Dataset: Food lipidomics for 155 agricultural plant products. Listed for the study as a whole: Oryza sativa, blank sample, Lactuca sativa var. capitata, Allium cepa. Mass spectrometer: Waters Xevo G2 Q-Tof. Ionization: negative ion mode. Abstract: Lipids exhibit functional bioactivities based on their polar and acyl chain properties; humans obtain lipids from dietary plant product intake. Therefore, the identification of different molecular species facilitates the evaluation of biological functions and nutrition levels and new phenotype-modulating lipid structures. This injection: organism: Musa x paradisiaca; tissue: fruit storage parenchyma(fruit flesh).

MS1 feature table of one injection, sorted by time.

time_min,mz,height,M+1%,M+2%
5.85,872.6379,4.3e2,-,-
5.85,1056.7655,2.4e2,-,-
5.85,107.0251,2.2e2,-,-
5.85,693.4457,1.9e2,-,-
5.86,682.6395,5.0e2,-,-
5.86,162.8386,3.1e2,-,-
5.86,674.4833,3.7e2,-,-
5.86,150.0687,3.5e2,-,-
5.87,142.8794,4.1e2,-,-
5.87,243.8990,2.5e2,-,-
5.87,106.0371,2.4e2,-,-
5.87,137.0344,2.4e2,-,-
5.87,197.8101,5.9e2,-,-
5.87,885.6338,4.7e2,-,-
5.87,255.8174,2.3e2,-,-
5.87,299.2002,7.0e2,-,-
5.87,670.4540,3.2e2,-,-
5.87,850.6141,2.7e2,-,-
5.87,688.6021,2.6e2,-,-
5.87,689.6138,2.1e2,-,-
5.87,200.8559,2.0e2,-,-
5.88,144.8819,6.3e2,-,-
5.88,698.6299,5.2e2,70,-
5.88,672.4748,4.3e2,-,-
5.88,485.2791,2.8e2,-,-
5.88,801.6044,2.7e2,-,-
5.88,869.6183,2.2e2,-,-
5.89,872.6513,4.4e2,-,-
5.89,148.0524,2.8e2,-,-
5.89,133.0121,2.7e2,-,-
5.89,101.9337,2.5e2,-,-
5.89,800.5584,2.4e2,-,-
5.89,682.6383,5.8e2,-,-
5.90,320.7158,6.3e2,-,-
5.90,720.6032,5.8e2,42,-
5.90,136.0492,4.5e2,-,-
5.90,144.8759,3.0e2,-,-
5.90,322.7238,4.5e2,-,-
5.90,843.6265,5.7e2,-,-
5.90,1057.7465,4.0e2,-,-
5.91,197.8063,6.7e2,-,-
5.91,695.4598,6.1e2,-,-
5.91,219.8437,4.8e2,-,-
5.91,182.8382,3.5e2,-,-
5.91,882.6255,3.0e2,-,-
5.91,139.0100,2.9e2,-,-
5.91,801.6237,3.1e2,-,-
5.91,142.8805,3.0e2,-,-
5.91,936.7193,2.2e2,-,-
5.92,1012.6871,6.5e2,67,-
5.92,746.6326,5.6e2,-,-
5.92,852.6900,4.2e2,-,-
5.92,1028.7632,2.8e2,-,-
5.92,673.4747,5.0e2,-,-
5.92,893.6789,4.1e2,-,-
5.92,896.6448,2.1e2,-,-
5.92,758.4473,2.0e2,-,-
5.92,101.9307,2.0e2,-,-
5.92,908.7032,4.1e2,-,-
5.92,756.4449,2.8e2,-,-
5.92,153.8688,2.5e2,-,-
5.92,318.7179,2.1e2,-,-
5.94,1056.7545,6.5e2,-,-
5.94,670.4663,5.1e2,-,-
5.94,123.0552,3.1e2,-,-
5.94,133.0162,2.9e2,-,-
5.94,950.6729,2.7e2,59,-
5.94,697.4755,4.7e2,-,-
5.94,894.6813,4.6e2,48,-
5.94,876.6476,3.4e2,-,-
5.94,197.8046,6.0e2,-,-
5.94,858.6500,5.9e2,-,-
5.95,718.6166,2.1e2,-,-
5.95,918.7312,5.9e2,-,-
5.95,936.7362,2.7e2,-,-
5.95,1014.7022,2.0e2,-,-
5.95,107.0236,2.0e2,-,-
5.96,430.6398,2.5e2,-,-
5.96,908.6751,7.3e2,-,-
5.96,889.6703,4.7e2,-,-
5.96,199.8017,3.0e2,-,-
5.96,922.6922,6.8e2,-,-
5.96,134.8949,1.9e2,-,-
5.97,1081.7574,3.5e2,-,-
5.98,897.6651,2.7e2,-,-
5.98,1014.6827,2.8e2,-,-
5.98,811.6305,2.7e2,-,-
5.99,134.0333,3.6e2,-,-
5.99,915.6889,6.1e2,-,-
5.99,936.6091,3.2e2,75,-
5.99,1055.7331,2.6e2,-,-
5.99,1099.7777,4.2e2,-,-
6.00,122.0342,2.0e2,-,-
6.00,1100.7407,3.5e2,-,-
6.00,862.6333,3.4e2,-,-
6.00,948.7203,3.1e2,-,-
6.00,923.6937,2.7e2,-,-
6.01,922.7018,4.3e2,-,-
6.01,886.6665,2.0e2,-,-
6.01,931.7183,6.3e2,-,-
